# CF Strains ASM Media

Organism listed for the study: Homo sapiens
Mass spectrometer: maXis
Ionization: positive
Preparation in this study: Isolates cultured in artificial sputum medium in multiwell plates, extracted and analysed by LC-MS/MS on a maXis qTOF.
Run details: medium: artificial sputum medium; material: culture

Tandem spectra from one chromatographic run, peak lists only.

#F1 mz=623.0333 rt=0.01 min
540.009 <1.000>
623.036 <0.726>
477.987 <0.586>
455.988 <0.338>
475.997 <0.333>
558.018 <0.315>
413.979 <0.293>
329.953 <0.193>
353.954 <0.160>
331.953 <0.151>
541.010 <0.146>
393.972 <0.135>
415.976 <0.122>
267.942 <0.120>
478.983 <0.117>
274.932 <0.114>
351.959 <0.113>
246.920 <0.106>

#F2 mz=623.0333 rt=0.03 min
623.034 <1.000>
540.006 <0.813>
477.993 <0.471>
558.025 <0.345>
393.971 <0.262>
475.995 <0.212>
415.974 <0.153>
541.009 <0.141>
351.957 <0.114>
391.986 <0.111>
413.981 <0.106>
329.960 <0.105>
540.108 <0.096>
478.992 <0.088>
290.927 <0.087>
455.991 <0.082>
290.961 <0.059>
331.947 <0.058>

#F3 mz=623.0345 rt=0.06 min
540.005 <1.000>
623.034 <0.994>
558.018 <0.465>
393.972 <0.226>
415.974 <0.222>
475.996 <0.211>
477.994 <0.189>
413.987 <0.170>
125.993 <0.145>
455.994 <0.145>
351.953 <0.112>
227.997 <0.109>
478.995 <0.108>
476.998 <0.105>
541.016 <0.102>
457.985 <0.100>
349.971 <0.099>
331.961 <0.092>

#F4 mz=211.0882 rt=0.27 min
168.070 <1.000>
196.066 <0.339>
183.093 <0.245>
211.087 <0.186>
169.077 <0.179>
140.049 <0.109>
181.080 <0.108>
182.089 <0.100>
197.068 <0.095>
183.061 <0.077>
151.180 <0.065>
114.032 <0.064>
91.057 <0.051>
167.066 <0.051>
130.039 <0.044>
184.091 <0.043>
193.077 <0.041>

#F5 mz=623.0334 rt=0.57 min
540.005 <1.000>
623.032 <0.883>
475.995 <0.360>
541.013 <0.283>
393.970 <0.267>
558.014 <0.225>
351.961 <0.163>
457.980 <0.156>
415.986 <0.153>
455.987 <0.152>
477.992 <0.147>
413.974 <0.136>
285.954 <0.117>
373.967 <0.115>
243.938 <0.109>
227.991 <0.104>
342.160 <0.099>
353.952 <0.090>

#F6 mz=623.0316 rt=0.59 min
540.006 <1.000>
623.034 <0.929>
558.023 <0.589>
475.991 <0.419>
477.990 <0.391>
331.959 <0.242>
455.992 <0.199>
413.976 <0.196>
333.949 <0.189>
541.005 <0.183>
393.974 <0.181>
415.974 <0.180>
125.992 <0.178>
457.982 <0.166>
245.947 <0.164>
373.969 <0.160>
269.936 <0.158>
290.936 <0.146>

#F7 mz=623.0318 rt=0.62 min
623.033 <1.000>
540.009 <0.850>
477.988 <0.340>
475.993 <0.245>
393.974 <0.222>
558.020 <0.203>
415.975 <0.180>
541.012 <0.179>
413.979 <0.156>
351.964 <0.148>
455.988 <0.148>
416.969 <0.141>
478.996 <0.124>
287.948 <0.119>
353.959 <0.116>
391.977 <0.112>
493.999 <0.097>
309.953 <0.095>

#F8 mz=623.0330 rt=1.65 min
623.032 <1.000>
540.008 <0.771>
477.990 <0.475>
558.020 <0.359>
413.977 <0.256>
393.975 <0.238>
415.977 <0.210>
289.948 <0.175>
475.997 <0.172>
287.946 <0.163>
457.984 <0.139>
541.010 <0.133>
290.932 <0.132>
620.622 <0.129>
125.993 <0.127>
455.992 <0.127>
311.953 <0.124>
391.980 <0.114>

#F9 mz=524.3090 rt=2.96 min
314.169 <1.000>
217.119 <0.737>
183.152 <0.356>
155.081 <0.202>
143.117 <0.186>
199.115 <0.148>
128.095 <0.137>
315.173 <0.133>
132.068 <0.130>
231.120 <0.125>
165.113 <0.123>
112.088 <0.121>
373.071 <0.116>
152.078 <0.115>
229.162 <0.113>
122.068 <0.111>
311.966 <0.110>
390.687 <0.110>

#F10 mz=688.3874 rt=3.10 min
304.152 <1.000>
462.220 <0.840>
155.084 <0.604>
256.128 <0.604>
199.183 <0.579>
688.385 <0.482>
361.171 <0.477>
339.164 <0.471>
358.182 <0.463>
189.089 <0.452>
444.207 <0.399>
305.155 <0.386>
482.304 <0.347>
227.176 <0.342>
272.159 <0.303>
454.285 <0.303>
565.324 <0.303>
575.300 <0.300>

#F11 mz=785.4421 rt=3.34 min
359.160 <1.000>
360.156 <0.341>
310.210 <0.225>
226.121 <0.178>
127.064 <0.165>
409.276 <0.152>
86.098 <0.150>
244.111 <0.143>
460.247 <0.143>
142.051 <0.130>
262.108 <0.126>
500.197 <0.126>
556.327 <0.125>
364.145 <0.123>
373.175 <0.119>
173.129 <0.117>
328.222 <0.117>
428.160 <0.117>

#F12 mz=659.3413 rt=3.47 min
245.117 <1.000>
268.171 <0.185>
246.124 <0.166>
490.226 <0.153>
296.200 <0.150>
300.156 <0.130>
217.133 <0.127>
489.243 <0.124>
659.332 <0.124>
260.080 <0.110>
364.703 <0.101>
191.045 <0.098>
321.120 <0.098>
294.157 <0.097>
384.204 <0.094>
327.175 <0.091>
395.270 <0.091>
183.146 <0.089>

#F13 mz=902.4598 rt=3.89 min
440.250 <1.000>
229.154 <0.351>
212.102 <0.340>
675.330 <0.206>
902.452 <0.204>
463.217 <0.200>
532.279 <0.170>
176.820 <0.156>
447.197 <0.153>
441.248 <0.147>
353.175 <0.141>
505.233 <0.134>
184.110 <0.128>
230.181 <0.120>
390.058 <0.120>
422.253 <0.118>
772.337 <0.116>
211.096 <0.115>

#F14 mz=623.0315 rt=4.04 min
623.033 <1.000>
540.005 <0.647>
477.991 <0.412>
455.983 <0.242>
558.017 <0.214>
393.972 <0.178>
415.977 <0.142>
541.006 <0.129>
373.961 <0.124>
395.963 <0.109>
351.961 <0.105>
349.966 <0.104>
362.173 <0.099>
475.998 <0.090>
391.974 <0.088>
186.997 <0.081>
413.985 <0.080>
286.144 <0.078>

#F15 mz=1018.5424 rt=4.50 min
1018.546 <1.000>
590.312 <0.562>
425.240 <0.263>
326.170 <0.218>
526.283 <0.203>
853.464 <0.201>
703.416 <0.194>
314.827 <0.179>
755.403 <0.175>
187.152 <0.167>
754.388 <0.167>
155.063 <0.158>
298.176 <0.153>
212.108 <0.148>
592.329 <0.146>
727.337 <0.146>
395.190 <0.139>
676.807 <0.139>

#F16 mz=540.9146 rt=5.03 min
381.033 <1.000>
352.948 <0.859>
379.035 <0.754>
354.948 <0.669>
210.070 <0.373>
540.912 <0.308>
153.002 <0.257>
380.036 <0.226>
382.038 <0.203>
353.948 <0.138>
444.936 <0.104>
355.949 <0.102>
538.915 <0.094>
200.954 <0.091>
202.958 <0.083>
211.072 <0.081>
380.081 <0.067>
181.064 <0.062>

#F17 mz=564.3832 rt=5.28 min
564.381 <1.000>
451.192 <0.455>
286.005 <0.436>
443.259 <0.429>
183.143 <0.410>
226.876 <0.410>
233.193 <0.397>
324.903 <0.397>
373.187 <0.385>
151.011 <0.372>
310.175 <0.353>
409.199 <0.333>
489.039 <0.320>
195.138 <0.314>
372.017 <0.301>
512.246 <0.301>
562.289 <0.301>
353.829 <0.295>

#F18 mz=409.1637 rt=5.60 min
409.164 <1.000>
149.066 <0.105>
164.924 <0.091>
195.077 <0.083>
184.072 <0.079>
202.105 <0.076>
149.138 <0.074>
189.134 <0.073>
112.991 <0.070>
407.177 <0.069>
235.053 <0.068>
105.071 <0.065>
220.942 <0.064>
355.765 <0.064>
334.162 <0.061>
166.159 <0.060>
290.104 <0.060>
142.077 <0.059>

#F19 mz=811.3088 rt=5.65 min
425.137 <1.000>
426.140 <0.510>
365.227 <0.117>
278.146 <0.113>
735.029 <0.108>
210.055 <0.102>
409.158 <0.095>
317.092 <0.089>
410.170 <0.089>
614.211 <0.089>
741.300 <0.089>
234.048 <0.088>
577.073 <0.086>
185.039 <0.085>
681.003 <0.085>
359.211 <0.081>
399.883 <0.080>
410.213 <0.080>

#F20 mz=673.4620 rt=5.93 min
359.219 <1.000>
341.207 <0.451>
357.204 <0.193>
360.219 <0.170>
317.209 <0.133>
338.241 <0.106>
342.208 <0.100>
337.236 <0.099>
296.142 <0.093>
261.254 <0.087>
361.246 <0.085>
151.009 <0.079>
304.166 <0.074>
352.209 <0.074>
142.955 <0.073>
187.136 <0.073>
226.125 <0.073>
361.098 <0.073>

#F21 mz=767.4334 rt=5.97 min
453.190 <1.000>
454.193 <0.164>
337.240 <0.104>
433.111 <0.067>
209.036 <0.064>
456.001 <0.064>
297.032 <0.063>
679.045 <0.063>
440.222 <0.059>
100.947 <0.056>
337.276 <0.056>
409.175 <0.056>
337.101 <0.054>
339.141 <0.054>
456.991 <0.054>
649.627 <0.054>
314.278 <0.053>
409.123 <0.052>

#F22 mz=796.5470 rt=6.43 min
796.547 <1.000>
549.923 <0.266>
437.193 <0.254>
204.082 <0.242>
120.080 <0.226>
184.070 <0.218>
291.191 <0.218>
723.568 <0.214>
520.770 <0.206>
651.877 <0.206>
367.163 <0.198>
624.982 <0.198>
764.243 <0.195>
794.364 <0.195>
302.358 <0.191>
306.203 <0.191>
385.193 <0.191>
653.528 <0.187>

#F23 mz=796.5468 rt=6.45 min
796.549 <1.000>
367.159 <0.303>
793.226 <0.255>
133.087 <0.236>
137.061 <0.232>
288.163 <0.229>
777.168 <0.229>
265.149 <0.221>
579.204 <0.218>
496.226 <0.210>
292.217 <0.207>
239.136 <0.203>
466.255 <0.203>
205.137 <0.199>
522.059 <0.199>
409.223 <0.188>
411.079 <0.188>
529.086 <0.188>

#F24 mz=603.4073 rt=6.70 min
603.406 <1.000>
325.731 <0.168>
349.030 <0.136>
531.458 <0.132>
407.014 <0.126>
313.172 <0.124>
566.251 <0.124>
371.181 <0.122>
151.006 <0.118>
225.065 <0.116>
315.180 <0.110>
385.233 <0.110>
475.086 <0.102>
209.085 <0.100>
285.185 <0.098>
381.170 <0.096>
275.140 <0.094>
197.075 <0.092>

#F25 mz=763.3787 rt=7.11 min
421.236 <1.000>
184.075 <0.259>
422.237 <0.238>
365.143 <0.097>
321.142 <0.091>
761.477 <0.082>
703.055 <0.075>
131.994 <0.074>
366.139 <0.068>
185.079 <0.066>
356.230 <0.065>
418.240 <0.065>
189.090 <0.062>
419.253 <0.062>
595.493 <0.061>
98.990 <0.059>
201.145 <0.059>
419.110 <0.058>

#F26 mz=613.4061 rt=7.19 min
317.211 <1.000>
321.242 <0.918>
317.152 <0.720>
315.157 <0.475>
316.161 <0.250>
303.105 <0.163>
318.151 <0.158>
319.277 <0.143>
86.095 <0.141>
303.033 <0.141>
317.946 <0.137>
218.041 <0.131>
337.192 <0.131>
227.200 <0.126>
316.187 <0.126>
259.091 <0.124>
154.129 <0.122>
220.948 <0.122>

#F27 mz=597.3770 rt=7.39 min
319.226 <1.000>
320.229 <0.199>
301.143 <0.148>
595.384 <0.134>
319.282 <0.052>
279.234 <0.041>
302.144 <0.038>
321.231 <0.034>
148.125 <0.026>
319.330 <0.026>
192.035 <0.026>
111.117 <0.025>
471.423 <0.025>
285.057 <0.024>
431.205 <0.023>
143.081 <0.022>
299.187 <0.022>
302.175 <0.022>

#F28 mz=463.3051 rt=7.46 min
463.301 <1.000>
111.078 <0.146>
433.346 <0.143>
291.097 <0.135>
368.959 <0.114>
292.230 <0.112>
376.200 <0.112>
225.104 <0.106>
293.186 <0.106>
319.224 <0.106>
125.060 <0.105>
337.159 <0.105>
118.919 <0.103>
127.037 <0.101>
164.932 <0.101>
381.272 <0.101>
362.236 <0.093>
386.232 <0.091>

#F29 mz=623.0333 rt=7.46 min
623.034 <1.000>
477.993 <0.881>
540.010 <0.847>
558.016 <0.626>
319.221 <0.493>
541.016 <0.468>
455.993 <0.446>
413.980 <0.429>
620.449 <0.324>
415.972 <0.321>
416.960 <0.244>
393.970 <0.235>
125.104 <0.227>
191.958 <0.227>
569.942 <0.224>
477.576 <0.210>
475.996 <0.208>
621.333 <0.199>

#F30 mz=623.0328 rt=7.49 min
540.010 <1.000>
623.029 <0.708>
291.958 <0.298>
413.978 <0.285>
477.994 <0.262>
558.012 <0.245>
184.072 <0.197>
290.927 <0.195>
373.966 <0.170>
351.954 <0.168>
393.970 <0.159>
319.230 <0.157>
333.947 <0.157>
248.921 <0.155>
394.054 <0.146>
247.935 <0.143>
252.278 <0.143>
475.994 <0.135>

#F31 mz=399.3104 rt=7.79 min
399.309 <1.000>
264.271 <0.232>
309.282 <0.178>
388.141 <0.127>
157.100 <0.124>
271.178 <0.124>
356.298 <0.124>
125.000 <0.122>
184.073 <0.120>
159.030 <0.118>
248.093 <0.116>
74.098 <0.114>
382.297 <0.114>
164.159 <0.112>
183.162 <0.109>
230.999 <0.107>
250.145 <0.107>
382.328 <0.107>

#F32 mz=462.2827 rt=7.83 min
462.284 <1.000>
208.136 <0.397>
181.123 <0.339>
226.142 <0.303>
350.160 <0.262>
216.097 <0.237>
290.138 <0.222>
190.125 <0.193>
192.139 <0.168>
150.124 <0.166>
162.132 <0.156>
279.152 <0.154>
143.105 <0.150>
147.048 <0.148>
428.193 <0.146>
173.079 <0.143>
433.433 <0.143>
182.125 <0.139>

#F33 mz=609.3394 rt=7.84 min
609.341 <1.000>
467.376 <0.154>
179.114 <0.121>
341.303 <0.118>
290.210 <0.112>
221.799 <0.100>
219.152 <0.095>
394.045 <0.095>
469.384 <0.089>
492.341 <0.084>
86.097 <0.083>
607.218 <0.083>
195.129 <0.080>
268.947 <0.080>
309.125 <0.080>
346.216 <0.080>
171.066 <0.079>
236.099 <0.077>

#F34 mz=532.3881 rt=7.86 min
108.088 <1.000>
171.137 <0.747>
290.209 <0.696>
117.095 <0.624>
99.082 <0.618>
137.132 <0.601>
267.201 <0.590>
197.156 <0.534>
298.153 <0.500>
233.176 <0.483>
175.133 <0.461>
87.045 <0.438>
101.095 <0.433>
153.128 <0.421>
267.047 <0.421>
137.107 <0.404>
115.077 <0.382>
65.928 <0.376>

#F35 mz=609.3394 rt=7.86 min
609.341 <1.000>
448.236 <0.330>
566.374 <0.330>
187.103 <0.307>
119.086 <0.293>
468.372 <0.284>
577.264 <0.261>
165.133 <0.257>
490.341 <0.257>
367.212 <0.239>
380.251 <0.239>
552.453 <0.239>
292.122 <0.234>
324.158 <0.234>
301.146 <0.229>
606.452 <0.229>
321.241 <0.225>
333.174 <0.225>

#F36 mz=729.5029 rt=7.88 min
376.248 <1.000>
377.250 <0.239>
184.075 <0.195>
589.512 <0.094>
591.536 <0.088>
725.537 <0.078>
222.155 <0.070>
587.555 <0.067>
211.206 <0.062>
169.145 <0.059>
200.129 <0.059>
315.125 <0.059>
337.280 <0.059>
340.138 <0.059>
89.062 <0.058>
397.230 <0.057>
437.295 <0.056>
145.112 <0.055>

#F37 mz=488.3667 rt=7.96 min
488.367 <1.000>
98.917 <0.403>
235.092 <0.382>
209.140 <0.339>
435.128 <0.339>
247.089 <0.323>
288.208 <0.323>
376.262 <0.323>
136.060 <0.317>
135.060 <0.296>
177.120 <0.296>
485.117 <0.296>
378.200 <0.290>
145.050 <0.285>
218.082 <0.285>
200.154 <0.280>
261.212 <0.280>
199.118 <0.274>

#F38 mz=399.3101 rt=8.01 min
399.311 <1.000>
397.232 <0.205>
286.114 <0.158>
86.097 <0.107>
366.411 <0.099>
310.336 <0.093>
163.117 <0.092>
142.054 <0.088>
356.141 <0.086>
336.284 <0.084>
256.301 <0.083>
264.270 <0.083>
140.964 <0.082>
211.079 <0.080>
139.075 <0.076>
309.185 <0.075>
365.391 <0.075>
175.062 <0.074>

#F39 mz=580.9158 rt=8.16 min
175.134 <1.000>
447.297 <0.731>
186.127 <0.666>
117.091 <0.531>
157.100 <0.344>
505.327 <0.325>
215.148 <0.272>
233.175 <0.269>
244.177 <0.253>
389.250 <0.250>
99.083 <0.238>
133.088 <0.219>
197.121 <0.216>
349.257 <0.209>
519.347 <0.206>
259.141 <0.203>
187.098 <0.191>
234.180 <0.191>

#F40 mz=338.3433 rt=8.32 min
224.131 <1.000>
336.254 <0.399>
225.137 <0.375>
151.101 <0.204>
195.090 <0.161>
308.127 <0.159>
109.065 <0.150>
109.111 <0.146>
164.103 <0.146>
226.134 <0.144>
153.082 <0.141>
284.152 <0.141>
114.090 <0.137>
111.117 <0.135>
150.060 <0.135>
152.110 <0.130>
336.299 <0.130>
210.098 <0.126>

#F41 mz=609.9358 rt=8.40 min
353.265 <1.000>
117.091 <0.642>
175.137 <0.587>
186.125 <0.583>
505.338 <0.583>
273.189 <0.524>
244.176 <0.454>
233.175 <0.428>
389.253 <0.428>
447.304 <0.398>
157.104 <0.395>
108.088 <0.369>
291.220 <0.365>
115.076 <0.332>
334.213 <0.325>
176.137 <0.321>
448.290 <0.321>
204.156 <0.255>

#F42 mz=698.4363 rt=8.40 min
698.436 <1.000>
696.398 <0.251>
639.410 <0.206>
365.267 <0.204>
586.314 <0.171>
325.150 <0.127>
155.071 <0.125>
367.268 <0.122>
351.295 <0.120>
420.245 <0.120>
695.394 <0.120>
116.077 <0.118>
167.070 <0.118>
367.224 <0.116>
400.273 <0.114>
578.409 <0.112>
235.096 <0.110>
339.148 <0.110>

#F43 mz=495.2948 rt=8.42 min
495.294 <1.000>
185.083 <0.361>
167.070 <0.310>
250.144 <0.298>
139.077 <0.236>
435.269 <0.218>
183.064 <0.211>
233.195 <0.187>
493.278 <0.181>
381.143 <0.168>
213.971 <0.166>
435.331 <0.138>
193.949 <0.136>
267.229 <0.127>
308.110 <0.125>
137.061 <0.123>
252.063 <0.121>
447.223 <0.119>

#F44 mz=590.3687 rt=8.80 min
590.367 <1.000>
530.346 <0.618>
418.226 <0.388>
280.156 <0.367>
234.151 <0.319>
244.133 <0.267>
588.349 <0.203>
531.345 <0.182>
262.149 <0.175>
358.204 <0.148>
217.128 <0.123>
298.170 <0.115>
532.355 <0.103>
587.409 <0.101>
471.329 <0.096>
278.135 <0.093>
528.328 <0.092>
333.135 <0.090>

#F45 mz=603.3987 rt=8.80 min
603.399 <1.000>
409.265 <0.300>
543.375 <0.241>
517.326 <0.186>
544.377 <0.172>
335.193 <0.136>
159.057 <0.135>
521.402 <0.135>
397.366 <0.127>
194.091 <0.126>
81.089 <0.123>
601.394 <0.123>
601.438 <0.120>
306.208 <0.118>
221.090 <0.108>
120.117 <0.105>
206.150 <0.105>
428.210 <0.103>

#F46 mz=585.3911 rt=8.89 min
421.257 <1.000>
422.260 <0.258>
585.384 <0.258>
528.327 <0.229>
317.186 <0.201>
397.370 <0.195>
281.136 <0.168>
335.191 <0.157>
293.176 <0.155>
235.136 <0.152>
278.134 <0.152>
468.315 <0.147>
280.159 <0.127>
283.267 <0.122>
302.209 <0.120>
167.981 <0.119>
153.058 <0.115>
318.187 <0.115>

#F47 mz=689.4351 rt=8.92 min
629.420 <1.000>
551.508 <0.655>
552.508 <0.448>
435.284 <0.446>
689.436 <0.381>
318.183 <0.251>
313.267 <0.244>
549.480 <0.233>
630.404 <0.215>
385.341 <0.205>
184.072 <0.202>
177.085 <0.174>
245.118 <0.168>
185.082 <0.166>
436.274 <0.163>
437.194 <0.163>
630.116 <0.161>
631.469 <0.161>

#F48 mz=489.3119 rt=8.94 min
489.313 <1.000>
487.283 <0.291>
392.326 <0.124>
234.152 <0.118>
95.085 <0.114>
487.355 <0.109>
429.370 <0.107>
239.256 <0.098>
147.072 <0.096>
357.266 <0.090>
376.280 <0.090>
211.067 <0.089>
431.378 <0.089>
363.176 <0.087>
381.216 <0.087>
278.137 <0.086>
324.125 <0.084>
487.435 <0.084>

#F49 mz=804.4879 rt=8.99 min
184.076 <1.000>
804.490 <0.185>
125.002 <0.151>
185.081 <0.121>
801.487 <0.060>
633.346 <0.046>
86.097 <0.038>
802.485 <0.038>
725.467 <0.037>
149.138 <0.036>
748.507 <0.036>
539.399 <0.035>
660.626 <0.035>
399.283 <0.035>
61.054 <0.034>
129.059 <0.034>
605.688 <0.034>
553.308 <0.033>

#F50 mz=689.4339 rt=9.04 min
551.505 <1.000>
689.435 <0.963>
630.411 <0.389>
629.415 <0.387>
282.276 <0.281>
552.511 <0.267>
686.607 <0.237>
686.425 <0.230>
277.154 <0.228>
318.169 <0.219>
607.435 <0.210>
608.441 <0.207>
337.177 <0.203>
321.186 <0.191>
184.074 <0.184>
547.404 <0.180>
176.110 <0.171>
83.091 <0.168>

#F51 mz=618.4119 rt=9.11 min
540.008 <1.000>
239.095 <0.792>
264.267 <0.718>
618.406 <0.704>
415.969 <0.563>
446.255 <0.490>
455.981 <0.485>
616.384 <0.451>
180.138 <0.432>
223.148 <0.393>
313.158 <0.374>
615.483 <0.359>
278.139 <0.350>
180.113 <0.345>
477.999 <0.325>
266.144 <0.320>
445.261 <0.320>
193.102 <0.315>

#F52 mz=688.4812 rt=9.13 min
551.501 <1.000>
233.175 <0.469>
175.135 <0.383>
686.422 <0.268>
186.121 <0.261>
117.092 <0.250>
389.245 <0.244>
157.122 <0.229>
283.121 <0.227>
291.222 <0.206>
503.323 <0.184>
549.493 <0.182>
487.338 <0.173>
499.948 <0.171>
177.122 <0.167>
184.071 <0.167>
204.159 <0.167>
273.179 <0.165>

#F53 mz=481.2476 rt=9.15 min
481.248 <1.000>
159.082 <0.241>
157.065 <0.182>
478.330 <0.161>
197.100 <0.139>
230.081 <0.137>
151.060 <0.134>
253.055 <0.128>
339.671 <0.122>
190.092 <0.116>
275.081 <0.116>
425.191 <0.116>
270.890 <0.110>
160.084 <0.106>
426.190 <0.106>
131.085 <0.103>
155.086 <0.103>
272.125 <0.103>

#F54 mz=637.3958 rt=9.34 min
211.098 <1.000>
637.392 <0.697>
635.373 <0.450>
264.270 <0.314>
271.119 <0.246>
213.107 <0.222>
465.254 <0.214>
227.090 <0.140>
265.277 <0.140>
334.163 <0.130>
538.375 <0.130>
212.099 <0.121>
576.380 <0.112>
577.369 <0.104>
353.122 <0.102>
193.086 <0.093>
290.175 <0.092>
165.090 <0.089>

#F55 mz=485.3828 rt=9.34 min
485.383 <1.000>
350.350 <0.076>
419.652 <0.073>
260.721 <0.071>
317.302 <0.071>
124.079 <0.067>
105.081 <0.066>
155.032 <0.066>
207.178 <0.065>
285.182 <0.061>
447.278 <0.059>
167.145 <0.058>
326.291 <0.058>
135.167 <0.057>
460.369 <0.056>
285.813 <0.055>
286.257 <0.054>
458.348 <0.054>

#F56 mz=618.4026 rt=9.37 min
618.405 <1.000>
540.010 <0.515>
558.015 <0.478>
237.115 <0.455>
211.101 <0.410>
293.172 <0.407>
266.141 <0.396>
335.221 <0.392>
413.976 <0.381>
250.145 <0.347>
282.287 <0.332>
616.485 <0.328>
421.257 <0.302>
477.989 <0.291>
557.388 <0.287>
111.120 <0.280>
264.259 <0.269>
365.235 <0.269>

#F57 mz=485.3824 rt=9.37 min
485.383 <1.000>
171.142 <0.156>
326.289 <0.142>
214.096 <0.138>
277.225 <0.136>
153.129 <0.132>
376.296 <0.120>
111.124 <0.116>
88.024 <0.114>
163.073 <0.114>
328.284 <0.114>
244.848 <0.112>
268.951 <0.112>
208.069 <0.110>
451.196 <0.110>
248.238 <0.108>
105.073 <0.106>
482.468 <0.104>

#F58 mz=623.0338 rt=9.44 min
623.033 <1.000>
540.007 <0.778>
264.268 <0.737>
475.996 <0.431>
558.027 <0.362>
252.270 <0.278>
413.987 <0.273>
541.010 <0.265>
477.991 <0.263>
265.277 <0.258>
455.985 <0.232>
331.960 <0.230>
266.141 <0.214>
415.970 <0.207>
395.967 <0.201>
620.368 <0.201>
620.405 <0.201>
248.131 <0.196>

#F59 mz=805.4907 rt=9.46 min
184.075 <1.000>
471.240 <0.557>
415.178 <0.533>
527.303 <0.482>
472.238 <0.215>
528.312 <0.187>
675.351 <0.164>
805.485 <0.162>
416.181 <0.143>
731.408 <0.121>
661.611 <0.115>
563.227 <0.110>
581.241 <0.102>
564.241 <0.101>
323.187 <0.096>
803.644 <0.091>
185.078 <0.088>
123.118 <0.087>

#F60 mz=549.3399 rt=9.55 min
549.340 <1.000>
183.066 <0.782>
489.323 <0.625>
546.379 <0.564>
165.056 <0.371>
137.061 <0.344>
377.199 <0.344>
547.382 <0.344>
317.175 <0.260>
185.082 <0.204>
376.191 <0.185>
437.273 <0.165>
437.217 <0.161>
248.134 <0.159>
378.197 <0.153>
411.383 <0.149>
184.068 <0.140>
438.212 <0.138>

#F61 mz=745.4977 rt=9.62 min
745.497 <1.000>
685.476 <0.792>
605.548 <0.462>
603.534 <0.354>
184.075 <0.327>
686.483 <0.288>
606.549 <0.267>
663.500 <0.213>
175.132 <0.170>
117.090 <0.165>
491.350 <0.133>
664.497 <0.118>
604.540 <0.096>
551.371 <0.084>
687.475 <0.078>
743.491 <0.078>
308.294 <0.078>
633.371 <0.078>

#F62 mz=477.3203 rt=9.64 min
477.321 <1.000>
365.195 <0.343>
153.055 <0.258>
366.202 <0.119>
253.070 <0.108>
311.294 <0.105>
154.058 <0.100>
305.173 <0.079>
171.068 <0.064>
181.137 <0.053>
417.302 <0.050>
163.114 <0.050>
223.163 <0.050>
120.994 <0.046>
243.200 <0.046>
341.300 <0.046>
141.928 <0.045>
202.108 <0.045>

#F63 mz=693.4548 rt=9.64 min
693.456 <1.000>
691.514 <0.513>
551.505 <0.370>
691.450 <0.190>
552.509 <0.186>
437.214 <0.167>
239.240 <0.146>
690.504 <0.130>
505.355 <0.123>
211.104 <0.108>
153.063 <0.092>
345.217 <0.083>
133.092 <0.079>
577.516 <0.077>
301.205 <0.072>
346.218 <0.071>
353.230 <0.070>
367.338 <0.069>

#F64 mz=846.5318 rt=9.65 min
846.532 <1.000>
184.075 <0.459>
786.515 <0.214>
843.533 <0.195>
661.605 <0.155>
406.188 <0.153>
844.527 <0.146>
477.310 <0.127>
236.934 <0.091>
185.076 <0.090>
559.417 <0.079>
357.075 <0.076>
491.155 <0.076>
783.509 <0.076>
604.544 <0.075>
101.015 <0.074>
175.143 <0.072>
343.155 <0.072>

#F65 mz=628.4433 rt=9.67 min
284.151 <1.000>
396.276 <0.605>
248.130 <0.389>
456.300 <0.280>
234.150 <0.240>
266.141 <0.238>
285.150 <0.234>
281.164 <0.204>
293.174 <0.200>
280.156 <0.185>
238.143 <0.176>
568.425 <0.166>
217.141 <0.154>
137.057 <0.153>
216.144 <0.151>
220.133 <0.141>
309.139 <0.138>
260.109 <0.135>

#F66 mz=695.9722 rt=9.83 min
551.505 <1.000>
203.131 <0.737>
200.123 <0.599>
87.046 <0.502>
552.511 <0.381>
117.094 <0.366>
692.454 <0.331>
553.512 <0.301>
184.080 <0.298>
175.136 <0.290>
261.172 <0.273>
319.210 <0.255>
287.181 <0.245>
233.178 <0.230>
145.087 <0.225>
693.452 <0.199>
214.157 <0.192>
88.050 <0.187>

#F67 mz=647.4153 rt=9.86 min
647.413 <1.000>
235.133 <0.505>
281.142 <0.435>
260.166 <0.367>
644.407 <0.359>
264.272 <0.357>
538.336 <0.309>
282.277 <0.285>
265.275 <0.210>
306.133 <0.200>
343.205 <0.196>
539.338 <0.196>
585.399 <0.196>
475.265 <0.188>
645.424 <0.159>
377.245 <0.148>
387.244 <0.144>
526.380 <0.144>

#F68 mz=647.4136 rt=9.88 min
647.419 <1.000>
264.268 <0.745>
263.125 <0.414>
260.167 <0.403>
235.133 <0.385>
265.269 <0.366>
312.328 <0.307>
282.289 <0.296>
475.261 <0.282>
538.342 <0.259>
645.455 <0.241>
632.639 <0.239>
379.229 <0.220>
361.211 <0.198>
339.347 <0.183>
261.163 <0.181>
644.597 <0.181>
343.201 <0.173>

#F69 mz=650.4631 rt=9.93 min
264.271 <1.000>
650.463 <0.668>
647.415 <0.453>
312.325 <0.330>
265.271 <0.321>
648.419 <0.288>
538.334 <0.244>
292.162 <0.205>
362.207 <0.192>
539.338 <0.186>
281.149 <0.179>
282.278 <0.156>
264.309 <0.153>
252.265 <0.142>
324.144 <0.142>
352.141 <0.136>
310.161 <0.130>
647.478 <0.126>

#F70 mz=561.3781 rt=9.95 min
561.375 <1.000>
237.113 <0.441>
449.251 <0.393>
559.441 <0.218>
559.384 <0.183>
238.118 <0.171>
120.081 <0.150>
282.282 <0.121>
299.303 <0.110>
107.051 <0.105>
517.395 <0.105>
515.309 <0.104>
133.113 <0.102>
558.441 <0.100>
425.399 <0.097>
559.486 <0.097>
519.424 <0.092>
335.140 <0.086>

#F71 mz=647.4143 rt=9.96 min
647.412 <1.000>
235.134 <0.450>
263.131 <0.404>
264.271 <0.367>
281.138 <0.367>
587.394 <0.193>
282.143 <0.168>
535.290 <0.143>
475.268 <0.136>
645.489 <0.133>
538.333 <0.129>
299.150 <0.125>
217.123 <0.117>
588.399 <0.107>
253.145 <0.101>
236.133 <0.097>
262.256 <0.094>
282.280 <0.089>

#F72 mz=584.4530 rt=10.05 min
211.060 <1.000>
193.051 <0.971>
426.327 <0.420>
285.132 <0.396>
156.066 <0.273>
229.075 <0.273>
545.357 <0.264>
212.061 <0.245>
202.070 <0.240>
230.076 <0.240>
149.062 <0.235>
111.052 <0.230>
267.123 <0.201>
184.059 <0.199>
558.016 <0.199>
291.130 <0.197>
397.260 <0.189>
183.071 <0.175>

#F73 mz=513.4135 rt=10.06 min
513.413 <1.000>
401.226 <0.052>
256.271 <0.043>
149.032 <0.034>
335.224 <0.030>
402.231 <0.030>
67.930 <0.029>
511.397 <0.028>
292.132 <0.028>
275.170 <0.027>
243.143 <0.026>
381.808 <0.025>
457.281 <0.025>
149.136 <0.024>
183.068 <0.024>
205.160 <0.024>
329.166 <0.024>
448.497 <0.024>

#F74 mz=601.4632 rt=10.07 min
601.464 <1.000>
276.162 <0.329>
421.255 <0.257>
295.190 <0.231>
322.171 <0.200>
434.302 <0.198>
154.122 <0.174>
450.457 <0.174>
222.104 <0.169>
243.047 <0.169>
128.142 <0.167>
162.095 <0.165>
124.053 <0.158>
241.114 <0.158>
110.965 <0.155>
206.035 <0.153>
177.130 <0.151>
153.053 <0.148>
